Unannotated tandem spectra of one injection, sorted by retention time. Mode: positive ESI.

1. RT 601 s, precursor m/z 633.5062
M/Z,rel. int. (%)
633.5068,100.00
523.4714,13.75
383.3187,11.84
355.2824,8.48
524.4716,6.91
495.4468,6.45
405.2943,5.20

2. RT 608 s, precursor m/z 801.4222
M/Z,rel. int. (%)
184.0726,100.00
633.5073,74.95
634.5091,30.91
659.5198,28.61
660.5238,8.61
355.2865,7.35
635.5112,5.85
383.3152,5.29
377.2812,4.03

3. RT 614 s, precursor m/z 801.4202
M/Z,rel. int. (%)
633.5075,100.00
184.0721,46.41
634.5104,38.84
659.5225,13.13
635.5064,8.11
355.2886,5.25
660.5306,4.74
377.2684,4.64
185.0770,4.23

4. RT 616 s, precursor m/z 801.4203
M/Z,rel. int. (%)
633.5068,100.00
634.5096,40.21
184.0721,39.28
635.5117,11.51
659.5259,10.40
660.5271,7.44
377.2653,7.10
383.3189,6.26
545.4587,5.27
405.2928,5.24
523.4680,5.08
633.4419,4.28
355.2869,4.12

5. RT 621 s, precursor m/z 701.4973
M/Z,rel. int. (%)
184.0730,100.00
633.5053,53.03
634.5093,19.85
124.9988,4.74
523.4713,4.63

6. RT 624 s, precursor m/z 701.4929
M/Z,rel. int. (%)
184.0726,100.00
633.5072,72.22
634.5085,24.94
563.5089,10.57
635.5105,5.20
355.2903,4.53
185.0794,4.32

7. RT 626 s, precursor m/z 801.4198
M/Z,rel. int. (%)
633.5075,100.00
634.5101,44.36
659.5241,14.36
184.0728,9.39
635.5098,7.68
660.5267,6.79
383.3137,6.03
355.2840,4.58
377.2685,4.58
545.4525,4.56

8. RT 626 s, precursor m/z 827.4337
M/Z,rel. int. (%)
659.5214,100.00
660.5280,48.58
661.5309,14.71
633.5055,13.34
216.0003,12.94
173.9892,10.50
685.5414,6.20
549.4893,5.87
634.5138,5.17

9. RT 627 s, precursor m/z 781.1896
M/Z,rel. int. (%)
781.1884,100.00
184.0735,20.08
633.5046,11.94
634.5103,4.97
355.0730,4.59
357.0697,4.16
659.5227,3.98
173.0776,3.42
299.0589,3.14
356.0652,3.06
301.0616,2.37
361.0262,2.14
595.4703,2.02

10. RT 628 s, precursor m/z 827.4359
M/Z,rel. int. (%)
659.5209,100.00
660.5300,56.01
661.5275,11.54
633.5143,7.65
216.0017,6.59
355.2845,6.01
173.9885,5.65
549.4899,5.53
686.5417,4.47
431.3127,4.08

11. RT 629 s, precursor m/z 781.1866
M/Z,rel. int. (%)
781.1880,100.00
184.0722,14.11
633.5081,8.59
355.0707,4.54
357.0696,4.35
659.5270,4.13
356.0699,3.75
299.0630,3.71
634.5108,2.60
301.0609,2.51
173.0775,2.34
373.0972,1.94
300.0599,1.86
223.0596,1.81
341.0133,1.81
595.4658,1.63
359.0284,1.46
358.0638,1.44
285.0090,1.39
146.9814,1.36
429.0873,1.36

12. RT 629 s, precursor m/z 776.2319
M/Z,rel. int. (%)
633.5083,100.00
634.5117,46.61
355.0688,40.33
299.0624,30.57
356.0716,28.05
659.5156,24.28
223.0627,22.24
359.0315,21.77
371.1020,20.12
635.5140,18.18
357.0679,17.60
660.5360,11.99
429.0892,11.22
281.0540,10.93
225.0418,9.00
383.3134,9.00
372.1035,8.90
523.4771,8.42
224.0666,7.54
184.0750,7.45
266.9955,7.45

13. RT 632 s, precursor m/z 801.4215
M/Z,rel. int. (%)
633.5085,100.00
634.5111,51.42
659.5225,48.07
660.5253,34.64
184.0723,33.20
355.2814,9.33
377.2623,7.58
635.5121,7.17
523.4729,7.04
383.3164,5.71
661.5312,5.50
524.4713,4.54
620.6424,4.37

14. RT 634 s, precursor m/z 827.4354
M/Z,rel. int. (%)
659.5214,100.00
660.5274,46.19
661.5275,10.06
355.2832,6.19
549.4880,5.65

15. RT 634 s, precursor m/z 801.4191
M/Z,rel. int. (%)
633.5051,100.00
659.5203,84.67
660.5212,39.89
634.5078,35.86
184.0733,14.32
355.2781,10.83
635.5121,10.47
377.2632,8.82
523.4792,8.11
571.4641,5.74
661.5229,5.56
431.3110,5.27
549.4940,5.09
685.5286,4.56

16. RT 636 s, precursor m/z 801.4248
M/Z,rel. int. (%)
659.5208,100.00
633.5065,87.06
634.5093,50.00
660.5289,36.69
184.0724,19.27
635.5127,14.21
685.5269,10.88
661.5345,7.68
355.2850,5.95
377.2719,5.51
523.4706,4.86

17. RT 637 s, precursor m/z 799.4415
M/Z,rel. int. (%)
659.5226,100.00
633.5077,91.75
634.5098,33.69
660.5330,31.59
661.5336,17.53
184.0725,14.58
685.5387,12.15
635.5152,5.78
355.3009,5.45
377.2621,5.12

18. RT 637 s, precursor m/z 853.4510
M/Z,rel. int. (%)
685.5374,100.00
686.5399,57.42
659.5271,22.77
687.5488,17.48
173.9891,17.19
215.9982,16.89
660.5274,6.60
786.5093,5.80
688.5405,5.51

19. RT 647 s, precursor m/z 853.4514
M/Z,rel. int. (%)
685.5396,100.00
686.5397,50.20
687.5425,11.23
173.9874,6.63
215.9992,5.28
575.4980,5.28
383.3200,5.17
711.5586,5.14
429.2967,4.55

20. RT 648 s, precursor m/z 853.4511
M/Z,rel. int. (%)
685.5382,100.00
686.5413,43.99
687.5493,10.23
711.5499,7.34
383.3126,5.13
712.5557,4.02

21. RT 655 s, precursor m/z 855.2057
M/Z,rel. int. (%)
855.2056,100.00
685.5362,26.78
686.5398,12.48
355.0698,6.54
711.5528,4.56
687.5389,4.10
357.0705,2.99
356.0737,2.72
371.0963,2.72
712.5624,2.58
429.2989,2.57
223.0655,2.54
300.0631,2.44
372.0990,1.99
361.0260,1.72
167.0551,1.66
299.0625,1.50
430.0895,1.49
281.0513,1.41
713.5690,1.28
360.0330,1.26
285.0051,1.23
373.0946,1.19
359.0257,1.13

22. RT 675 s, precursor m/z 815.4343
M/Z,rel. int. (%)
647.5218,100.00
648.5284,42.43
645.5391,32.45
646.5452,14.06
649.5302,11.00
173.9893,10.16
215.9956,9.67
673.5368,7.27
812.6724,5.41

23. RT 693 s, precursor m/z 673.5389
M/Z,rel. int. (%)
673.5392,100.00
563.4970,10.97
369.3087,7.66
295.8980,7.28
585.4883,6.75
409.3454,5.78
564.5140,5.19
431.3116,5.13

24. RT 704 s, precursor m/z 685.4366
M/Z,rel. int. (%)
685.4374,100.00
295.8937,0.95

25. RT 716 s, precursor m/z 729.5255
M/Z,rel. int. (%)
661.5414,100.00
662.5440,44.95
685.4354,13.95
686.4457,8.33
663.5425,8.11
155.1417,6.01
411.3427,4.69
317.8823,4.52
559.5128,4.41
152.9667,4.30

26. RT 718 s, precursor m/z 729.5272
M/Z,rel. int. (%)
661.5380,100.00
662.5401,48.88
663.5514,19.07
685.4351,10.45
686.4413,8.93
559.5204,5.03
440.3757,4.37
489.3890,4.33
560.5176,4.33

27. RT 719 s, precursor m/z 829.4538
M/Z,rel. int. (%)
661.5388,100.00
662.5414,40.99
663.5491,18.96
559.5124,11.05
165.1148,5.20
489.3904,4.72

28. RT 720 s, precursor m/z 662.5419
M/Z,rel. int. (%)
662.5421,100.00
439.3807,17.83
467.4083,15.60
383.3177,15.29
411.3485,14.81
433.3304,14.14
405.2926,9.87
155.1412,9.39
384.3179,9.33
440.3799,8.19
406.3084,7.71
489.3925,7.71
495.4344,7.23
468.4102,7.17
517.4152,5.90
377.2690,5.78
183.1734,5.66
523.4662,5.54
490.3905,4.88
311.2982,4.76
461.3624,4.76

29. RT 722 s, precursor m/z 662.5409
M/Z,rel. int. (%)
662.5433,100.00
383.3170,24.04
523.4716,17.26
411.3505,16.94
405.2976,14.58
495.4432,14.39
433.3292,12.47
127.1117,9.98
384.3239,8.44
439.3859,8.31
545.4629,7.99
517.4271,7.42
311.2932,6.07
467.3984,5.95
524.4739,5.50

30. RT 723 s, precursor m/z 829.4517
M/Z,rel. int. (%)
661.5386,100.00
662.5391,50.93
663.5444,12.74
687.5499,5.52
433.3340,5.28
827.6411,5.28
383.3130,4.61
688.5610,4.61

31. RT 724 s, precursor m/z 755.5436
M/Z,rel. int. (%)
687.5553,100.00
688.5560,47.92
689.5562,10.23
383.3127,6.14

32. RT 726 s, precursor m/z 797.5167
M/Z,rel. int. (%)
661.5382,100.00
662.5419,41.50
663.5432,17.14
132.9887,10.36
433.3269,5.93
523.4755,5.64

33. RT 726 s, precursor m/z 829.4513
M/Z,rel. int. (%)
661.5394,100.00
662.5431,49.44
663.5422,10.21
687.5560,7.57
524.4758,6.25
383.3140,5.51
688.5601,4.59

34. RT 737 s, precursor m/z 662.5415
M/Z,rel. int. (%)
662.5425,100.00
383.3159,43.05
551.5031,29.94
405.2978,23.48
573.4841,17.38
552.5108,9.78
239.2391,8.17
355.2854,8.07
384.3214,6.76
411.3445,6.06
377.2651,5.90
406.2993,4.09
109.0997,3.65
574.5021,3.12
211.2084,2.85
433.3248,2.68
311.2967,2.58

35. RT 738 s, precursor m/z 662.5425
M/Z,rel. int. (%)
662.5424,100.00
383.3158,33.34
551.5042,25.79
405.2967,21.83
573.4872,14.48
355.2846,10.11
384.3180,8.70
552.5051,8.41
411.3509,5.87
574.4909,5.73
406.2986,5.59
211.2039,4.81
377.2636,4.01
239.2367,3.65
433.3333,3.00
356.2903,2.76
553.5062,2.76
109.1036,2.59
575.4996,2.22
385.3207,1.89

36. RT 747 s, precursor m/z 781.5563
M/Z,rel. int. (%)
713.5684,100.00
714.5740,48.17
715.5734,11.28
603.5365,7.29
431.3134,7.06
409.3334,4.96
410.3387,4.46

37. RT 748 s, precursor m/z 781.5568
M/Z,rel. int. (%)
713.5701,100.00
714.5709,57.42
715.5787,13.77
409.3291,11.46
431.3152,9.86
625.5179,5.04

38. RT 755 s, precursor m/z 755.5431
M/Z,rel. int. (%)
687.5538,100.00
688.5588,56.88
689.5704,10.93
431.3119,8.75
409.3331,7.43
577.5181,6.62
383.3206,5.18
599.5001,4.75

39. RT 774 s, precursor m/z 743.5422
M/Z,rel. int. (%)
675.5540,100.00
676.5589,39.04
677.5628,13.44

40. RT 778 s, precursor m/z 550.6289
M/Z,rel. int. (%)
550.6282,100.00
298.3458,4.32

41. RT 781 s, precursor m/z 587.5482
M/Z,rel. int. (%)
587.5496,100.00
368.9510,3.06

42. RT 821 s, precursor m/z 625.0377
M/Z,rel. int. (%)
622.0289,100.00
623.0320,17.00
540.0058,11.24
477.9901,4.30
558.0165,4.23

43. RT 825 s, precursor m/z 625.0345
M/Z,rel. int. (%)
622.0286,100.00
623.0320,17.36
540.0056,11.10
558.0157,4.24
477.9895,4.22

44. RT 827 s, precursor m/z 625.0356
M/Z,rel. int. (%)
622.0289,100.00
623.0314,17.22
540.0057,11.66
558.0157,4.19

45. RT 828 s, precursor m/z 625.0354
M/Z,rel. int. (%)
622.0284,100.00
623.0312,17.13
540.0056,11.46
477.9884,4.04

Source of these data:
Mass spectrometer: maXis
Sample: method: C18 reverse phase, positive ESI, maXis Impact; run type: blank
Title: Sytem wide MS class 2018 Food group 4 milk yogurt
